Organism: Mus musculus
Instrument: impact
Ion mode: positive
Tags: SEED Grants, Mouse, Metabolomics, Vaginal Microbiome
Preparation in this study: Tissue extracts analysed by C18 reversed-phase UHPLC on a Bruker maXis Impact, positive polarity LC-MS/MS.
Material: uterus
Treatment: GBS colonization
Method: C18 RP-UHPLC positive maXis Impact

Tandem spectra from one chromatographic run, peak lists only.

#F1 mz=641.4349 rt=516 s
"ProductMz","Relative"
"641.4338","100"
"639.3871","2"
"332.2890","2"
"283.2745","1"
"558.7551","1"
"322.8666","1"
"621.3959","1"
"505.3247","1"

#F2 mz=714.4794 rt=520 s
"ProductMz","Relative"
"714.4819","100"
"184.0731","28"
"575.5010","23"
"576.4973","10"
"711.4589","5"
"239.2387","3"

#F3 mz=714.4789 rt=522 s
"ProductMz","Relative"
"714.4785","100"
"184.0730","46"
"575.5013","22"
"576.4972","6"

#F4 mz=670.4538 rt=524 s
"ProductMz","Relative"
"670.4515","100"
"311.2953","3"
"283.2624","2"
"520.7784","2"

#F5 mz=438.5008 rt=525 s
"ProductMz","Relative"
"438.5012","100"
"367.1931","10"

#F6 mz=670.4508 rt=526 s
"ProductMz","Relative"
"670.4525","100"
"283.2623","2"
"668.6196","1"
"184.0734","1"
"311.2947","1"
"389.2449","1"
"337.1021","1"

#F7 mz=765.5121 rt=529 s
"ProductMz","Relative"
"184.0728","100"
"765.5117","27"
"185.0766","5"
"146.9805","3"
"709.5067","3"
"625.5146","3"
"164.0089","2"
"710.5121","2"

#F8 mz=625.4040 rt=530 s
"ProductMz","Relative"
"622.0244","100"
"623.0273","25"
"540.0016","11"
"558.0086","4"
"477.9843","4"
"625.4036","4"
"475.9908","3"
"393.9677","2"
"541.0007","2"

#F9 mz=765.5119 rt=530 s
"ProductMz","Relative"
"184.0729","100"
"765.5131","25"
"185.0763","7"
"625.5089","3"
"146.9809","3"
"709.5062","3"
"124.9990","2"
"577.5146","2"

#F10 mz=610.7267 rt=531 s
"ProductMz","Relative"
"610.7314","100"
"608.3732","6"

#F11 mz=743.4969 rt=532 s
"ProductMz","Relative"
"184.0732","100"
"743.5007","43"
"601.5173","10"
"703.4655","5"
"602.5166","4"
"603.5286","3"
"185.0745","3"
"164.0099","3"
"120.9672","3"
"306.2768","3"
"683.4967","3"
"681.4769","2"
"146.9827","2"

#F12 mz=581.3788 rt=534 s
"ProductMz","Relative"
"581.3790","100"
"240.9176","13"
"308.9066","9"
"348.8926","8"
"422.8240","7"
"398.8735","7"
"579.3593","7"
"400.8364","7"

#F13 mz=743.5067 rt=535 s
"ProductMz","Relative"
"184.0727","100"
"743.4980","18"
"601.5172","8"
"185.0770","4"
"603.5377","4"
"146.9806","3"
"703.4592","3"
"164.0075","3"
"605.4834","3"
"683.4940","2"
"602.5085","2"
"120.9666","2"

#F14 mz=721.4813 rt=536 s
"ProductMz","Relative"
"184.0723","100"
"721.4860","77"
"361.2735","19"
"185.0773","8"
"666.4736","7"
"542.4880","6"
"364.2618","6"
"558.8015","4"
"362.2704","4"
"577.5109","3"
"718.5845","3"
"540.7796","3"
"133.1022","3"
"718.7804","3"
"686.4470","3"
"203.1784","3"
"583.5067","3"
"543.4951","2"
"279.2625","2"
"718.4708","2"

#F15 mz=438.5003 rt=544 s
"ProductMz","Relative"
"438.5004","100"
"85.1003","1"
"300.8826","1"
"242.2824","1"

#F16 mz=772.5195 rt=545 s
"ProductMz","Relative"
"184.0726","100"
"772.5170","33"
"185.0766","7"
"769.5840","6"
"769.4664","4"
"756.5432","4"
"86.0959","4"
"226.9488","3"
"770.4553","2"
"164.0076","2"

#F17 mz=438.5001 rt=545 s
"ProductMz","Relative"
"438.5002","100"
"242.2881","2"
"367.1904","1"
"128.9512","1"

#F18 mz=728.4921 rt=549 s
"ProductMz","Relative"
"728.4921","100"
"184.0726","54"
"146.9812","5"
"725.4839","4"
"725.4493","3"
"542.4896","3"
"339.2877","3"
"361.2723","3"
"523.4699","3"
"86.0955","2"
"544.4986","2"
"585.5131","2"
"668.4956","2"
"550.7756","2"
"666.4836","2"
"669.4358","2"
"124.9991","2"

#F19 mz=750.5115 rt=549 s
"ProductMz","Relative"
"750.5050","100"
"184.0720","82"
"185.0763","13"
"146.9856","11"
"361.2708","9"
"747.4722","8"
"164.0094","8"
"748.5178","6"
"748.4799","5"
"747.6122","5"
"279.2698","5"
"571.5351","5"
"433.2774","5"
"387.2789","4"
"131.0867","4"
"694.5028","4"
"609.5166","4"
"606.5479","4"
"746.8061","4"
"747.1395","4"
"607.4953","4"
"124.9989","3"

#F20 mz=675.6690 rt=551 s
"ProductMz","Relative"
"338.3391","100"
"339.3422","24"
"321.3126","23"
"303.3029","13"
"322.3164","6"
"184.0714","6"
"135.1156","4"
"97.1007","4"
"149.1313","4"
"170.1529","4"
"111.1163","4"
"304.3038","4"
"212.2010","4"
"240.2321","4"
"114.0910","4"
"226.2154","3"
"142.1213","3"
"156.1378","3"
"109.1004","3"
"184.1696","3"
"254.2467","3"
"121.1009","3"

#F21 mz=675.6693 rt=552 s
"ProductMz","Relative"
"338.3392","100"
"321.3125","25"
"339.3432","21"
"184.0720","17"
"303.3029","13"
"337.1013","12"
"322.3169","6"
"673.7634","6"
"97.1009","6"
"135.1146","5"
"673.4191","5"
"674.0928","5"
"212.1991","5"
"149.1320","4"
"109.1016","3"
"170.1516","3"
"304.3048","3"
"139.1102","3"
"111.1164","3"
"114.0895","3"
"240.2334","3"
"156.1376","3"

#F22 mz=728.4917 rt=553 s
"ProductMz","Relative"
"728.4923","100"
"184.0721","25"
"146.9808","4"
"669.4357","2"
"545.4542","2"
"725.4981","2"
"726.1642","2"
"523.4739","1"
"361.2705","1"
"339.2857","1"
"393.2942","1"
"725.8164","1"
"725.3430","1"
"725.5665","1"
"726.4800","1"
"362.2750","1"
"412.8321","1"

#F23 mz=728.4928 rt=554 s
"ProductMz","Relative"
"728.4907","100"
"184.0725","21"
"146.9814","4"
"669.4337","3"
"545.4522","2"
"523.4693","2"
"725.8235","2"
"726.1539","2"
"86.0971","2"
"339.2844","2"
"670.4318","1"
"726.4302","1"
"725.4818","1"
"685.4246","1"
"362.2729","1"
"668.4969","1"
"726.7844","1"
"505.3319","1"
"585.5101","1"
"341.3013","1"

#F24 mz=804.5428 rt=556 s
"ProductMz","Relative"
"184.0717","100"
"804.5417","48"
"621.4782","43"
"745.4680","37"
"801.5364","34"
"146.9805","31"
"802.0367","25"
"746.4751","21"
"622.4836","18"
"802.5420","12"
"803.0382","8"
"599.4974","8"
"86.0954","7"
"623.4860","5"
"313.2695","5"
"600.4984","4"
"747.4683","4"
"164.9874","3"
"489.2271","3"
"802.4615","2"
"782.5577","2"
"185.0758","2"

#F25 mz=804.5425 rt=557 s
"ProductMz","Relative"
"184.0714","100"
"804.5433","52"
"621.4771","43"
"146.9806","37"
"745.4708","36"
"801.5381","30"
"802.0383","30"
"622.4803","18"
"746.4707","18"
"802.5403","15"
"599.4977","12"
"86.0960","6"
"747.4767","5"
"185.0765","5"
"623.4917","5"
"313.2704","5"
"600.5005","4"
"164.9909","4"
"337.1006","4"
"489.2319","3"
"782.5569","3"
"649.5114","3"

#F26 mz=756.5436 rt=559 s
"ProductMz","Relative"
"184.0719","100"
"146.9807","14"
"756.5403","12"
"697.4679","7"
"573.4771","7"
"551.4960","5"
"698.4705","4"
"185.0756","3"
"86.0966","3"
"552.5002","2"

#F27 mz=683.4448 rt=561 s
"ProductMz","Relative"
"683.4423","100"
"311.2892","40"
"297.2778","29"
"283.2632","15"
"312.2943","8"
"284.2621","7"
"297.2373","5"

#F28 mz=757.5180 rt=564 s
"ProductMz","Relative"
"184.0715","100"
"757.5104","22"
"146.9803","13"
"697.4681","7"
"573.4771","5"
"551.4974","5"
"185.0746","4"
"698.4703","3"

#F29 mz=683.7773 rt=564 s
"ProductMz","Relative"
"683.7761","100"
"297.2746","42"
"311.2902","31"
"312.2867","8"
"298.2796","8"
"283.2579","7"
"325.2681","6"
"284.2602","5"

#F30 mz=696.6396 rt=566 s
"ProductMz","Relative"
"311.2902","100"
"184.0724","24"
"696.6378","20"
"312.2932","19"
"693.4389","9"
"693.1080","7"
"693.7707","3"
"311.2433","3"
"313.2965","3"

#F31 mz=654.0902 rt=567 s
"ProductMz","Relative"
"654.0927","100"
"283.2594","13"
"311.2952","11"
"269.2477","5"

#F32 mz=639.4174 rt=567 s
"ProductMz","Relative"
"639.4136","100"
"283.2601","28"
"311.2922","11"
"458.8479","8"
"637.3941","7"
"637.0609","7"
"635.9066","7"
"322.8621","6"

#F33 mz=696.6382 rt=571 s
"ProductMz","Relative"
"311.2907","100"
"312.2945","24"
"696.6396","24"
"184.0701","15"
"693.4518","5"
"200.1610","4"
"313.2943","3"
"693.7728","2"
"693.1006","2"

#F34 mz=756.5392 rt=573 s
"ProductMz","Relative"
"184.0713","100"
"146.9798","18"
"756.5399","13"
"697.4685","8"
"573.4751","7"
"551.4980","4"
"698.4659","4"
"754.5236","4"
"185.0746","3"
"86.0952","3"
"552.4958","2"
"571.4600","2"
"574.4807","2"
"695.4501","2"

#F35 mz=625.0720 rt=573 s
"ProductMz","Relative"
"622.0195","100"
"623.0225","17"
"539.9952","11"
"625.0743","7"
"477.9803","5"
"558.0057","3"
"455.9832","2"

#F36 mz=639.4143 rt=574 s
"ProductMz","Relative"
"639.4133","100"
"283.2583","42"
"255.2289","16"
"265.1014","10"
"311.2909","9"
"390.8493","9"
"158.9618","9"
"226.9475","8"
"460.7981","8"
"636.4424","7"
"422.8193","7"

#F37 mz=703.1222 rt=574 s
"ProductMz","Relative"
"184.0714","100"
"703.1201","41"
"226.9478","16"
"158.9635","6"
"185.0728","5"
"355.0651","4"
"701.5422","4"
"299.0537","3"
"699.9734","3"
"701.4281","3"
"700.0991","2"

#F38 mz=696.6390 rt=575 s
"ProductMz","Relative"
"311.2904","100"
"696.6389","32"
"312.2945","20"
"184.0703","10"
"673.7758","4"
"313.2721","2"

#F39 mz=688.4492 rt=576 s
"ProductMz","Relative"
"688.4454","100"
"685.4498","8"
"685.9387","6"
"686.1009","4"
"686.4382","4"

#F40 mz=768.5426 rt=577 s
"ProductMz","Relative"
"627.5244","100"
"184.0710","50"
"628.5255","46"
"766.4957","42"
"766.8281","40"
"766.1605","37"
"341.2995","32"
"146.9803","19"
"226.9477","14"
"629.5261","10"
"756.5443","9"
"342.3029","9"
"330.2736","9"
"709.4997","8"
"723.4793","7"
"707.4887","5"
"133.1001","5"
"573.4755","5"
"203.1745","5"
"765.4635","5"
"158.9586","4"
"628.4629","4"

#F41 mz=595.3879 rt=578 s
"ProductMz","Relative"
"595.3892","100"
"252.8762","8"
"269.2408","7"
"226.9468","7"
"184.8853","6"
"593.3741","6"

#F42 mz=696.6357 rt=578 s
"ProductMz","Relative"
"311.2899","100"
"312.2928","27"
"696.6331","27"
"184.0709","7"
"673.7741","5"
"226.9490","3"
"673.4370","3"
"313.2962","3"
"674.0957","3"
"674.4485","2"

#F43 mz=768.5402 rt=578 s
"ProductMz","Relative"
"627.5247","100"
"628.5276","55"
"766.4916","55"
"766.8303","46"
"184.0719","45"
"766.1610","35"
"341.3018","33"
"146.9798","17"
"629.5365","12"
"226.9465","12"
"203.1771","10"
"342.3054","10"
"756.5375","8"
"709.4948","7"
"361.2639","7"
"723.4880","7"
"708.5055","7"
"330.2765","6"
"697.4583","6"
"430.9077","6"
"765.4880","6"
"91.0534","5"

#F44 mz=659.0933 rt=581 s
"ProductMz","Relative"
"659.0945","100"
"657.3474","4"

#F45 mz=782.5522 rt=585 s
"ProductMz","Relative"
"184.0704","100"
"146.9796","87"
"782.5511","73"
"723.4782","41"
"599.4897","36"
"780.5352","20"
"600.4944","19"
"577.5081","18"
"724.4794","18"
"597.4734","13"
"721.4681","13"
"86.0951","13"
"578.5100","11"
"164.9904","9"
"722.4718","7"
"185.0742","7"
"575.4919","6"
"725.4949","5"
"598.4681","4"
"601.4985","4"
"265.2488","3"
"441.2326","3"

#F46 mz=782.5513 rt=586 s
"ProductMz","Relative"
"184.0706","100"
"146.9793","92"
"782.5508","87"
"723.4808","49"
"599.4888","42"
"577.5096","26"
"780.5394","22"
"724.4805","20"
"600.4938","18"
"721.4633","16"
"597.4708","14"
"578.5150","8"
"86.0942","8"
"725.4856","7"
"575.4952","6"
"722.4683","6"
"164.9878","6"
"598.4761","6"
"185.0754","5"
"601.4953","4"
"579.5193","3"
"124.9988","3"

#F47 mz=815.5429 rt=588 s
"ProductMz","Relative"
"815.5468","100"
"184.0710","42"
"812.5065","19"
"813.5029","10"
"185.0734","6"
"207.9956","5"
"782.5500","5"
"146.9806","4"
"812.5817","4"
"627.5192","4"
"628.5175","4"
"629.5462","3"
"186.0734","3"
"811.5834","2"
"605.5357","2"
"675.5291","2"
"104.1048","2"
"773.4869","2"

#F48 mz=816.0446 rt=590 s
"ProductMz","Relative"
"816.0479","100"
"184.0707","28"
"812.5052","9"
"207.9949","7"
"813.5099","6"
"814.5156","5"
"185.0717","5"
"146.9816","4"
"157.1013","3"
"629.5237","2"
"773.5020","2"
"117.0897","2"
"630.5416","2"
"783.5474","2"
"723.4809","2"

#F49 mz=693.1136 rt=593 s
"ProductMz","Relative"
"311.2890","100"
"693.1161","68"
"312.2910","17"
"184.0707","12"
"226.9468","11"
"216.9225","5"
"90.9730","4"

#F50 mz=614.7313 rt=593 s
"ProductMz","Relative"
"614.7344","100"
"255.2269","67"
"283.2572","63"
"612.5404","23"
"256.2321","20"
"284.2566","8"
"612.4203","7"
"611.3828","6"
"283.2159","5"

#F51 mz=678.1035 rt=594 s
"ProductMz","Relative"
"678.1091","100"
"675.4117","28"
"311.2910","14"
"676.4109","11"
"675.6777","6"
"226.9478","5"

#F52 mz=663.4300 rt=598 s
"ProductMz","Relative"
"663.4274","100"
"226.9498","7"
"642.9099","5"
"661.4147","5"
"158.9625","5"
"311.2863","4"
"660.6713","4"

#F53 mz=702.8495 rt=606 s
"ProductMz","Relative"
"226.9488","100"
"158.9616","17"
"362.9226","16"
"90.9747","13"
"184.0701","12"
"682.7777","8"
"699.4478","7"
"226.9186","6"
"683.1153","5"

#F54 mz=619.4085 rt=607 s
"ProductMz","Relative"
"539.9949","100"
"619.4058","83"
"558.0027","43"
"477.9786","36"
"455.9752","25"
"475.9835","22"
"413.9682","19"
"393.9616","18"
"415.9661","14"
"457.9732","10"
"158.9618","10"
"331.9462","9"
"291.9322","7"
"539.9233","6"
"351.9533","5"
"411.9663","5"
"125.9896","5"
"477.9263","5"
"243.9415","5"
"519.9901","5"
"478.9813","4"
"616.5834","4"

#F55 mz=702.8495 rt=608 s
"ProductMz","Relative"
"226.9484","100"
"158.9633","20"
"362.9210","17"
"682.7866","10"
"184.0729","10"
"90.9774","9"
"430.9055","9"
"699.7816","8"
"620.5109","7"
"683.1027","6"
"294.9325","5"
"228.9487","5"

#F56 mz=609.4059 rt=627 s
"ProductMz","Relative"
"609.4049","100"
"255.2299","55"
"283.2590","49"
"226.9485","11"
"129.9848","11"
"284.2622","9"
"265.9566","9"
"200.9531","6"
"607.3938","6"
"90.9744","5"
"197.9699","5"
"256.2314","5"
"606.4308","4"

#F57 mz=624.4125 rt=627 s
"ProductMz","Relative"
"622.0186","100"
"540.0001","10"
"624.4149","7"
"477.9805","4"
"558.0076","4"
"226.9490","3"
"393.9652","2"

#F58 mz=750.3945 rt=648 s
"ProductMz","Relative"
"709.3693","100"
"711.3704","52"
"710.3729","45"
"712.3720","20"
"226.9488","3"
"709.2775","3"
"713.3737","3"
"158.9625","3"
"693.3340","2"

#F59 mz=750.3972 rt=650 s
"ProductMz","Relative"
"709.3696","100"
"711.3691","54"
"710.3751","47"
"712.3738","16"
"226.9495","9"
"710.3084","5"
"158.9627","4"
"283.2581","3"
"265.9550","3"
"750.3947","2"
"693.3273","2"
"713.3790","2"

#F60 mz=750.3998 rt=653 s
"ProductMz","Relative"
"709.3716","100"
"711.3712","50"
"710.3751","44"
"712.3784","18"
"226.9487","5"
"726.4824","3"
"713.3851","3"
"158.9619","3"
"750.3969","3"
